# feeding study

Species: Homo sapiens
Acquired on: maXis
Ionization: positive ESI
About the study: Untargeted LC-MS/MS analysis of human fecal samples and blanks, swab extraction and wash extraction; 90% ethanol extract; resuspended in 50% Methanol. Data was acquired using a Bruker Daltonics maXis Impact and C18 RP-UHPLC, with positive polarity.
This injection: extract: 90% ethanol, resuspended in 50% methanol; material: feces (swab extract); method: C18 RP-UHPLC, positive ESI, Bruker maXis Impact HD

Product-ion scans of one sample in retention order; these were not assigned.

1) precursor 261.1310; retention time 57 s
86.0958;10 95.0538;5 97.0654;7 109.0668;12 111.0435;9 123.0807;12 165.0873;5 169.0854;11 175.1137;5 261.1304;100

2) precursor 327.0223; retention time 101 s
123.0788;12 148.0632;13 162.0121;49 190.0066;15 220.1187;54 233.0123;100 234.0184;23 261.0086;54 264.9829;15 309.0128;18

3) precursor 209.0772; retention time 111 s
89.0398;4 111.0802;2 116.0475;14 117.0536;5 134.0604;13 144.0438;29 145.0473;4 148.0401;5 162.0550;100 163.0567;5

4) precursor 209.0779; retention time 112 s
92.0491;4 116.0487;13 119.0832;4 134.0590;15 135.0628;4 144.0449;34 145.0472;4 148.0392;4 162.0546;100 163.0577;14

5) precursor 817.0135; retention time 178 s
221.0180;11 223.0149;3 238.9846;8 240.9819;5 277.0052;3 419.0038;100 420.0065;13 421.0007;86 422.0037;9 422.9990;21

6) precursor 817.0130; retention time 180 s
221.0187;9 238.9854;8 240.9811;4 295.0156;2 419.0035;100 420.0069;13 421.0012;87 422.0037;10 422.9985;22 424.0009;3

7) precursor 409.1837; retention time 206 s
84.0801;3 123.0416;3 129.0995;2 136.0750;2 147.0432;2 163.0751;4 349.1834;35 350.1866;7 407.1870;100 409.1834;9

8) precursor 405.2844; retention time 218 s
144.1005;10 168.1007;32 177.1030;9 180.1006;37 195.1131;20 263.1732;10 280.2010;26 303.1699;11 388.2533;13 405.2838;100

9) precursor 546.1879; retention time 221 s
126.0903;5 385.0837;11 386.0835;3 403.0941;100 404.0953;24 405.0933;7 481.2610;3 497.2235;4 546.1868;3

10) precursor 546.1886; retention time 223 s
126.0898;10 237.1143;5 347.1606;6 385.0829;14 403.0950;100 404.0981;23 405.0922;7 497.2231;6 543.3224;5 544.2925;5

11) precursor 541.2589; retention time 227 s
403.0918;2 481.2592;14 482.2667;3 539.2642;100 541.2612;34

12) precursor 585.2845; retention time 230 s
89.0589;1 133.0849;1 180.1023;1 209.0793;1 210.1101;1 213.1194;1 335.1940;1 525.2866;1 583.2894;26 585.2847;100

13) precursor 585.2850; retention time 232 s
525.2843;7 583.2897;100 585.2863;47

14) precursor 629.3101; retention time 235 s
171.1122;2 180.0997;3 569.3120;5 627.3155;100 629.3106;97

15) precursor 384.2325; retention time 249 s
73.0266;6 89.0587;17 102.0661;7 124.0767;4 126.0921;6 133.0845;8 138.0892;5 180.0999;100 181.1031;10 261.1328;17

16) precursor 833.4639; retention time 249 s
89.0589;1 133.0833;2 177.1092;1 180.0994;1 540.1752;3 541.1797;1 830.4382;1 830.5103;1 833.4647;100

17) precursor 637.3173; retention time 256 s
133.0844;3 180.1003;3 343.1625;37 344.1700;100 345.1732;21 469.2523;18 470.2564;5 512.2339;12 513.2385;4 637.3170;38

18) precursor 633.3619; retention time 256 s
89.0583;12 133.0842;19 177.1099;7 180.1002;8 343.1624;39 344.1701;100 345.1740;9 469.2542;20 512.2341;13 630.3245;5

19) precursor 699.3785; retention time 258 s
89.0584;7 133.0841;13 177.1104;5 437.2318;7 481.2569;7 525.2838;5 696.3617;16 696.8649;12 697.3641;7 699.3712;100

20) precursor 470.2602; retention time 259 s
110.0700;6 156.0751;10 166.0845;16 180.0999;10 182.0910;9 285.1570;9 344.1700;22 345.1776;100 346.1809;23 470.2603;42

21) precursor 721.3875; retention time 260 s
89.0585;15 133.0844;29 177.1104;10 437.2321;7 481.2571;8 525.2833;5 718.3760;16 718.8770;11 719.3765;5 721.3826;100

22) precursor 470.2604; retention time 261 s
110.0692;5 126.0901;8 166.0848;13 180.0995;11 285.1564;6 344.1713;9 345.1778;100 346.1812;23 468.3021;10 470.2602;50

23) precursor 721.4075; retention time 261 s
87.0424;17 89.0586;54 133.0843;100 177.1094;32 180.0995;19 311.0772;33 321.1789;14 718.3757;28 718.8734;17 719.3747;16

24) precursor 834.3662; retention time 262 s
180.1000;100 181.1031;13 305.1823;12 306.1859;3 311.0787;6 321.1779;3 530.1905;11 531.1953;4

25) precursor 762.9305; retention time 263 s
87.0422;12 89.0584;52 133.0842;100 177.1098;39 180.0986;19 311.0783;14 349.1808;13 437.2316;17 525.2827;15 569.3084;13

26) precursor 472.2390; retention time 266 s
124.0741;5 168.0630;7 168.0998;3 180.0997;100 181.1030;13 303.1668;14 304.1700;3 347.1569;16 348.1591;3 469.3059;4

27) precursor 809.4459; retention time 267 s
89.0587;25 133.0841;37 177.1099;10 180.0993;20 303.1691;11 420.2279;7 806.4273;10 806.9249;9 807.4227;9 809.4341;100

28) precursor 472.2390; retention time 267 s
124.0742;4 168.0640;6 180.0998;100 181.1031;12 303.1670;12 304.1699;2 345.1411;3 347.1568;17 348.1593;5

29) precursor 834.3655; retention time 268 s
180.0998;100 181.1027;11 303.1673;5 305.1821;13 306.1844;3 530.1885;13 531.1912;4 831.4464;5 831.9503;4 832.4501;2

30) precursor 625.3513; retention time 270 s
180.0994;38 301.1526;19 343.1624;19 344.1690;36 468.2434;77 469.2482;24 593.3272;68 594.3307;20 622.0219;100 623.0236;23

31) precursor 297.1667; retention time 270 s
83.0839;31 126.0896;57 145.0997;27 163.0733;33 166.0841;61 180.1000;33 191.1031;28 211.1198;33 285.1569;100 286.1602;29

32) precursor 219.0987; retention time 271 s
107.0480;24 117.0677;51 129.0675;14 145.0995;61 146.0692;22 153.0683;28 155.0837;100 158.0711;30 163.0724;41 173.0942;90

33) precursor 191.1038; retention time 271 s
91.0521;28 105.0678;10 107.0460;15 115.0520;19 116.0602;6 117.0685;100 118.0743;19 119.0835;7 128.0596;7 145.0990;22

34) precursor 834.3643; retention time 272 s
180.0997;100 181.1028;12 303.1670;9 305.1824;12 306.1846;2 530.1891;21 531.1929;7

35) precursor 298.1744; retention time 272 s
83.0845;34 123.0770;30 124.0737;44 126.0910;60 145.0986;31 166.0844;63 178.0827;38 180.1001;31 212.1277;32 285.1579;100

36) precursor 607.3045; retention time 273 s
180.0998;100 181.1017;13 301.1519;17 303.1667;56 304.1693;9 315.1305;21 464.2108;9 466.2296;9 482.2245;9 484.2360;10

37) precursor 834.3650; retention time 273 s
180.0996;100 181.1028;12 305.1822;12 306.1859;2 530.1899;21 531.1930;6

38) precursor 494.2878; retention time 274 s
180.1001;4 396.3222;46 397.3251;14 398.3316;3 414.3326;100 415.3362;32 416.3409;6 494.2880;11

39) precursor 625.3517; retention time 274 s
180.0998;28 301.1512;18 303.1671;15 344.1686;19 468.2441;55 469.2483;22 593.3284;41 594.3292;19 622.0211;100 623.0242;20

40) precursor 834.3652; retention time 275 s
180.0998;100 181.1028;13 305.1826;12 530.1898;19 531.1920;6

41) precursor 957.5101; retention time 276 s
180.1003;8 247.1654;7 407.2155;9 425.2285;23 426.2288;8 443.2400;14 461.2480;100 462.2518;33 479.2579;67 480.2611;19

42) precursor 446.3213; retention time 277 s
100.0742;2 128.0688;10 161.1309;5 168.0997;3 180.1012;6 271.2035;5 428.3114;100 429.3152;28 430.3258;43 431.3318;10

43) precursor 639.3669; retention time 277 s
180.0996;24 301.1525;18 343.1599;18 344.1688;39 345.1729;9 468.2446;100 469.2483;32 593.3284;81 594.3312;33 595.3342;10

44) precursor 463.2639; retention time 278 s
99.0425;93 147.1136;57 157.0987;75 171.1145;81 173.0937;56 180.0988;100 183.1143;63 209.1293;68 251.1761;74 269.1857;64

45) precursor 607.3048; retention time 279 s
124.0742;5 180.0997;100 181.1029;10 301.1515;14 303.1672;52 304.1701;9 315.1310;15 317.1458;48 318.1494;8 482.2232;7

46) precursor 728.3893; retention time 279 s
180.0997;28 377.1796;18 463.2649;18 474.2300;29 502.2262;36 503.2575;23 587.3127;31 615.3082;44 700.3974;43 728.3885;100

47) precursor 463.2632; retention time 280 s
99.0423;37 126.0893;31 139.0725;34 157.0975;34 159.1140;35 171.1143;36 180.1006;100 199.1482;37 251.1754;35 269.1877;38

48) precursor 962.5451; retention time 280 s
180.1004;10 303.1685;7 427.2457;12 445.2546;28 446.2592;10 463.2635;100 464.2672;26 465.2671;7 481.2734;67 482.2778;20

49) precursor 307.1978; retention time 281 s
83.0842;5 122.0946;70 123.0987;7 126.0897;7 136.1098;3 164.1047;15 180.0997;10 182.1151;100 183.1176;8 247.1768;17

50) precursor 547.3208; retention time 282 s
180.0994;20 272.1483;32 297.1568;31 298.1646;100 299.1692;17 420.2218;20 422.2389;48 423.2445;20 545.3069;24 547.3227;45

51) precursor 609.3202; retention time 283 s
124.0739;5 164.0683;4 180.0996;100 181.1031;10 182.0792;7 301.1512;12 303.1666;38 304.1698;7 317.1462;4 484.2383;7

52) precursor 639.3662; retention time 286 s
180.0993;54 301.1508;19 343.1605;29 344.1684;50 466.2278;26 467.2386;17 468.2433;100 469.2490;35 593.3259;67 594.3334;24

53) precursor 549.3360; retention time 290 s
299.1720;62 300.1790;100 301.1834;23 302.1875;3 424.2541;18 425.2612;23 426.2669;9 427.2710;2 547.3221;3 549.3359;32

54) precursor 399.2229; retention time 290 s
107.0472;27 108.0789;18 126.0893;5 150.0896;15 166.0835;4 168.0995;100 169.1027;9 274.1401;12 275.1726;8 293.1822;10

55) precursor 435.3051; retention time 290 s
121.0994;36 130.0625;29 146.0252;28 161.1302;34 180.0999;43 363.2618;31 381.2754;33 399.2872;33 414.3320;100 415.3321;55

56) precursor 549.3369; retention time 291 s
227.1505;2 299.1721;65 300.1791;100 301.1836;22 302.1866;3 424.2550;12 425.2609;19 426.2670;8 547.3210;3 549.3370;26

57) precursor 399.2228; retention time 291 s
107.0473;31 108.0790;21 126.0894;6 150.0889;13 166.0844;6 168.0995;100 169.1033;12 274.1396;11 275.1718;8 293.1806;11

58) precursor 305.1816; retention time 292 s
120.0799;13 123.0789;6 126.0892;8 136.1087;8 138.0898;11 153.0161;22 164.0681;4 177.0525;15 180.0992;100 181.1032;10

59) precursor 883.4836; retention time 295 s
343.1604;26 466.2240;18 468.2427;38 591.3084;59 592.3118;23 593.3240;42 758.4026;17 760.4168;33 881.4681;38 883.4825;100

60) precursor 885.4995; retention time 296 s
180.0987;8 343.1603;8 468.2438;22 591.3127;8 593.3251;28 594.3289;12 760.4190;18 761.4221;8 883.4845;25 885.5002;100
